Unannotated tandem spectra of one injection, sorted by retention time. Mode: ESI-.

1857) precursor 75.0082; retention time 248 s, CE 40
Dominant (over 20%) at m/z 75.008.
Minor (up to 5%) at m/z 51.280, 52.516, 66.426, 69.080, 72.992.

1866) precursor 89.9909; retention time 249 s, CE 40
Dominant (over 20%) at m/z 60.992.
Intermediate (5 to 20%) at m/z 89.991.
Minor (up to 5%) at m/z 61.996.

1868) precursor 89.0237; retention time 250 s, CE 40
Dominant (over 20%) at m/z 60.992.

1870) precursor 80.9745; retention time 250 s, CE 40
Dominant (over 20%) at m/z 54.498, 64.865, 71.517.

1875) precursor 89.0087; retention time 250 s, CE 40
Dominant (over 20%) at m/z 60.992.

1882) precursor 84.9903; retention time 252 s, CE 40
Dominant (over 20%) at m/z 57.993.

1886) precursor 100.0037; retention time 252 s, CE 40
Dominant (over 20%) at m/z 72.993.
Intermediate (5 to 20%) at m/z 100.004.

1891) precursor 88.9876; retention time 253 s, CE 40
Dominant (over 20%) at m/z 60.992, 88.988.

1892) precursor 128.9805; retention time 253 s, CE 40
Dominant (over 20%) at m/z 60.993, 88.988, 110.970.
Intermediate (5 to 20%) at m/z 56.995.

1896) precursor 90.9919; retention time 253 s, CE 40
Dominant (over 20%) at m/z 60.992, 61.996, 62.997, 72.993, 90.992.
Intermediate (5 to 20%) at m/z 81.960.

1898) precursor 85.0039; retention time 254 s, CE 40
Dominant (over 20%) at m/z 85.004.
Intermediate (5 to 20%) at m/z 57.993.
Minor (up to 5%) at m/z 75.034.

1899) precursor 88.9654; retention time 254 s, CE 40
Dominant (over 20%) at m/z 60.992.

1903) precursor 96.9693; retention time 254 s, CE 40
Dominant (over 20%) at m/z 78.959.
Intermediate (5 to 20%) at m/z 96.969.

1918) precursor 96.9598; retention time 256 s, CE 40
Dominant (over 20%) at m/z 78.959, 96.960.

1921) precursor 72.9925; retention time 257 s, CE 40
Dominant (over 20%) at m/z 72.993.
Minor (up to 5%) at m/z 58.293, 59.311, 65.349, 66.899.

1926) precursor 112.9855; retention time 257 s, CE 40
Dominant (over 20%) at m/z 68.995.
Minor (up to 5%) at m/z 112.986.

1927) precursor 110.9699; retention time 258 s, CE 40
Dominant (over 20%) at m/z 50.153, 68.821, 78.959, 110.970.

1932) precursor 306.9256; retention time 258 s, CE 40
Dominant (over 20%) at m/z 90.971, 144.946.
Intermediate (5 to 20%) at m/z 216.931.

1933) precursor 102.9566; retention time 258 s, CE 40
Dominant (over 20%) at m/z 59.013.
Intermediate (5 to 20%) at m/z 57.034.
Minor (up to 5%) at m/z 75.008, 85.036, 85.091, 92.085.

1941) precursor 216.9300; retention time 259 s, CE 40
Dominant (over 20%) at m/z 90.971, 144.946.
Intermediate (5 to 20%) at m/z 58.060, 88.988, 121.967.

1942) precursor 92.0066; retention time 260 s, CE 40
Dominant (over 20%) at m/z 60.992, 62.997, 65.014, 72.993.

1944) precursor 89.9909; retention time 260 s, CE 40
Dominant (over 20%) at m/z 60.992.
Intermediate (5 to 20%) at m/z 89.991.
Minor (up to 5%) at m/z 61.996.

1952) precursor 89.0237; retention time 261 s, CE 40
Dominant (over 20%) at m/z 60.992.

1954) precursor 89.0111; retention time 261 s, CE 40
Dominant (over 20%) at m/z 60.992.

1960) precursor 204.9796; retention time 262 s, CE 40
Dominant (over 20%) at m/z 60.992, 88.988, 132.995.
Intermediate (5 to 20%) at m/z 53.025, 61.010, 76.990, 94.992, 99.071, 104.977, 114.985, 116.978, 125.873, 160.967.

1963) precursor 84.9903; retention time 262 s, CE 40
Dominant (over 20%) at m/z 57.993.

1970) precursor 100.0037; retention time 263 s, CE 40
Dominant (over 20%) at m/z 72.993.
Intermediate (5 to 20%) at m/z 100.004.

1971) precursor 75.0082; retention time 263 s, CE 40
Dominant (over 20%) at m/z 75.008.
Minor (up to 5%) at m/z 72.547, 72.993.

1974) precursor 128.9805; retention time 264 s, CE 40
Dominant (over 20%) at m/z 60.993, 88.988, 110.970.
Intermediate (5 to 20%) at m/z 84.991.

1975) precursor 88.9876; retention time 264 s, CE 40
Dominant (over 20%) at m/z 60.992, 88.988.

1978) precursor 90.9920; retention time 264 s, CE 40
Dominant (over 20%) at m/z 60.992, 61.996, 62.997, 72.993, 90.992.

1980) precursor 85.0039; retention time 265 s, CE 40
Dominant (over 20%) at m/z 85.004.
Intermediate (5 to 20%) at m/z 57.993.
Minor (up to 5%) at m/z 62.080.

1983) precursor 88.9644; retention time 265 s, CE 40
Dominant (over 20%) at m/z 60.992.

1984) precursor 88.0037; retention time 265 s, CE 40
Dominant (over 20%) at m/z 60.992.
Minor (up to 5%) at m/z 52.519, 58.144, 66.848.

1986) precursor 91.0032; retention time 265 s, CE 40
Dominant (over 20%) at m/z 60.993, 61.996, 62.997, 72.993.

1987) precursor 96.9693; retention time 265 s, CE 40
Dominant (over 20%) at m/z 78.959.
Intermediate (5 to 20%) at m/z 96.969.

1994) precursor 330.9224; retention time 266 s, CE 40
Dominant (over 20%) at m/z 79.935, 92.084, 99.116, 144.945, 238.912, 289.355.

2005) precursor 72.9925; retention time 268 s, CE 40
Dominant (over 20%) at m/z 72.993.
Minor (up to 5%) at m/z 53.040, 57.759.

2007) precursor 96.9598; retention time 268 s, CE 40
Dominant (over 20%) at m/z 78.959, 96.960.

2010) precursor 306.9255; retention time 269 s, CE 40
Dominant (over 20%) at m/z 90.971, 144.946.
Intermediate (5 to 20%) at m/z 216.931.

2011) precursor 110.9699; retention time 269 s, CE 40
Dominant (over 20%) at m/z 78.959, 92.081, 92.086, 110.970.

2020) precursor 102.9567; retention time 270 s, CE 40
Dominant (over 20%) at m/z 59.013.
Intermediate (5 to 20%) at m/z 57.034.

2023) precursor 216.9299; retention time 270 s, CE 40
Dominant (over 20%) at m/z 90.971, 144.946.
Intermediate (5 to 20%) at m/z 59.072, 66.095, 88.988, 112.115.

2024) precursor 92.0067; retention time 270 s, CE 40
Dominant (over 20%) at m/z 60.992, 62.997, 65.014.
Intermediate (5 to 20%) at m/z 72.993, 84.058.

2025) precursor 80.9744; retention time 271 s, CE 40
Dominant (over 20%) at m/z 55.135, 56.351.

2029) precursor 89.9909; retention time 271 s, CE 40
Dominant (over 20%) at m/z 60.992.
Intermediate (5 to 20%) at m/z 89.991.
Minor (up to 5%) at m/z 61.996.

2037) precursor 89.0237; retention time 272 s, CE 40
Dominant (over 20%) at m/z 60.992.

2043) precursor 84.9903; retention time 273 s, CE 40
Dominant (over 20%) at m/z 57.993.

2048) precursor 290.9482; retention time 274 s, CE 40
Dominant (over 20%) at m/z 74.993, 128.968.
Intermediate (5 to 20%) at m/z 92.084, 121.023, 200.953.

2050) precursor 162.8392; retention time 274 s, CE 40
Dominant (over 20%) at m/z 59.013, 72.993, 100.988, 118.993, 162.839.
Intermediate (5 to 20%) at m/z 62.064, 73.029, 73.053, 96.947, 112.125, 112.132.

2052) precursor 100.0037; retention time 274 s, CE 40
Dominant (over 20%) at m/z 72.993.
Intermediate (5 to 20%) at m/z 100.004.

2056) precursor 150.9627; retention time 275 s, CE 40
Dominant (over 20%) at m/z 96.988, 106.973, 150.962.
Intermediate (5 to 20%) at m/z 87.988, 88.988, 106.993, 119.972.

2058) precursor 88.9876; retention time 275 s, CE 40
Dominant (over 20%) at m/z 60.992, 88.988.

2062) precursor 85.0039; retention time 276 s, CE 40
Dominant (over 20%) at m/z 85.004.
Intermediate (5 to 20%) at m/z 57.993.

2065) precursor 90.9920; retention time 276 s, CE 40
Dominant (over 20%) at m/z 60.992, 61.996, 62.997, 72.993, 90.992.

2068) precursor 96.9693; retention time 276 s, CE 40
Dominant (over 20%) at m/z 78.959.
Intermediate (5 to 20%) at m/z 96.969.

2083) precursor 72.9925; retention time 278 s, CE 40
Dominant (over 20%) at m/z 72.993.
Minor (up to 5%) at m/z 70.054.

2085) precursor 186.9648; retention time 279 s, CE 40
Dominant (over 20%) at m/z 60.992, 88.988.
Minor (up to 5%) at m/z 57.617, 151.122.

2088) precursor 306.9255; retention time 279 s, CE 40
Dominant (over 20%) at m/z 90.971, 144.946.
Intermediate (5 to 20%) at m/z 216.931.

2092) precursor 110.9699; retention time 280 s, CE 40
Dominant (over 20%) at m/z 50.907, 78.958, 101.927, 110.970.

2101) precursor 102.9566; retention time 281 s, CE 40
Dominant (over 20%) at m/z 59.013.
Intermediate (5 to 20%) at m/z 57.034.
Minor (up to 5%) at m/z 74.962, 92.084.

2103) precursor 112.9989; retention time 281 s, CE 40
Dominant (over 20%) at m/z 68.995.

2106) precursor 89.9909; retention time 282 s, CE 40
Dominant (over 20%) at m/z 60.992.
Intermediate (5 to 20%) at m/z 89.991.
Minor (up to 5%) at m/z 61.996.

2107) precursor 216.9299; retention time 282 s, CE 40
Dominant (over 20%) at m/z 90.971, 144.946.
Intermediate (5 to 20%) at m/z 88.988, 155.908.

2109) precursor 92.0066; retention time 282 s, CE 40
Dominant (over 20%) at m/z 62.997, 65.014, 72.993.
Intermediate (5 to 20%) at m/z 60.992.

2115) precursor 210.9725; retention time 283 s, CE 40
Dominant (over 20%) at m/z 92.086, 116.992, 138.930, 138.988.

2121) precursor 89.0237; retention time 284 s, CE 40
Dominant (over 20%) at m/z 60.992.

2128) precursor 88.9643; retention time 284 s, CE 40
Dominant (over 20%) at m/z 60.992.

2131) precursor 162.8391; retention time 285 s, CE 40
Dominant (over 20%) at m/z 162.839.
Intermediate (5 to 20%) at m/z 59.013, 72.993, 118.993.
Minor (up to 5%) at m/z 73.029, 91.107.

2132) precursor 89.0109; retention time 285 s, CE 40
Dominant (over 20%) at m/z 60.992.

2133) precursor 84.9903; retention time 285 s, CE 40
Dominant (over 20%) at m/z 57.993.

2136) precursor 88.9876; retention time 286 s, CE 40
Dominant (over 20%) at m/z 60.992, 88.988.

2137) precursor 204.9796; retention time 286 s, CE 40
Dominant (over 20%) at m/z 60.992, 88.988.
Intermediate (5 to 20%) at m/z 60.889, 61.010, 65.006, 89.037, 114.985, 116.977, 132.995, 160.969.

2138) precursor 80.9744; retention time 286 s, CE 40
Dominant (over 20%) at m/z 51.135, 52.085.

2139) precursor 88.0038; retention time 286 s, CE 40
Dominant (over 20%) at m/z 60.992.
Intermediate (5 to 20%) at m/z 61.444.
Minor (up to 5%) at m/z 77.316.

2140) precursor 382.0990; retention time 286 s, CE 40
Dominant (over 20%) at m/z 88.988.
Intermediate (5 to 20%) at m/z 60.992.

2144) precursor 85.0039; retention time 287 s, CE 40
Dominant (over 20%) at m/z 85.004.
Intermediate (5 to 20%) at m/z 57.993.
Minor (up to 5%) at m/z 69.029.

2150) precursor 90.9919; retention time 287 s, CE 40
Dominant (over 20%) at m/z 60.992, 61.996, 62.997, 72.993, 90.992.

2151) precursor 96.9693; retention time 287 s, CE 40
Dominant (over 20%) at m/z 78.959.
Intermediate (5 to 20%) at m/z 96.969.

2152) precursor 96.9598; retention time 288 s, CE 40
Dominant (over 20%) at m/z 78.959, 96.960.

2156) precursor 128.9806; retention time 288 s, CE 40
Dominant (over 20%) at m/z 60.992, 88.988, 110.970.
Intermediate (5 to 20%) at m/z 50.142, 66.327, 70.405, 70.682, 90.554, 111.399.

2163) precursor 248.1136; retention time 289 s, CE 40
Dominant (over 20%) at m/z 59.013, 92.082, 116.982, 152.124, 241.175.

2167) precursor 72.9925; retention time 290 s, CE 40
Dominant (over 20%) at m/z 72.993.
Minor (up to 5%) at m/z 69.466.

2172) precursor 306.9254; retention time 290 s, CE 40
Dominant (over 20%) at m/z 90.971, 144.946.
Intermediate (5 to 20%) at m/z 216.930.

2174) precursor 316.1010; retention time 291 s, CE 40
Dominant (over 20%) at m/z 75.994, 112.986, 283.089.
Intermediate (5 to 20%) at m/z 129.082, 288.828.

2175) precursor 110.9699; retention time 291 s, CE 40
Dominant (over 20%) at m/z 51.078, 85.120, 92.083, 110.970.

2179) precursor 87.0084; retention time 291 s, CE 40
Dominant (over 20%) at m/z 87.008.
Minor (up to 5%) at m/z 79.878.

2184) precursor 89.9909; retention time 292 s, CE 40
Dominant (over 20%) at m/z 60.992.
Minor (up to 5%) at m/z 61.996, 89.991.

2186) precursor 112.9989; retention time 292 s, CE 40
Dominant (over 20%) at m/z 68.995.

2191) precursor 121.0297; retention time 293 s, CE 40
Dominant (over 20%) at m/z 92.084, 121.030.
Intermediate (5 to 20%) at m/z 52.009, 66.708, 66.868, 86.364.

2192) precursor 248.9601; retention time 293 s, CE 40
Dominant (over 20%) at m/z 59.013, 92.082, 92.087, 112.986.

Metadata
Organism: Canis lupus familiaris
MS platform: Thermo Q Exactive Orbitrap
Material: serum
This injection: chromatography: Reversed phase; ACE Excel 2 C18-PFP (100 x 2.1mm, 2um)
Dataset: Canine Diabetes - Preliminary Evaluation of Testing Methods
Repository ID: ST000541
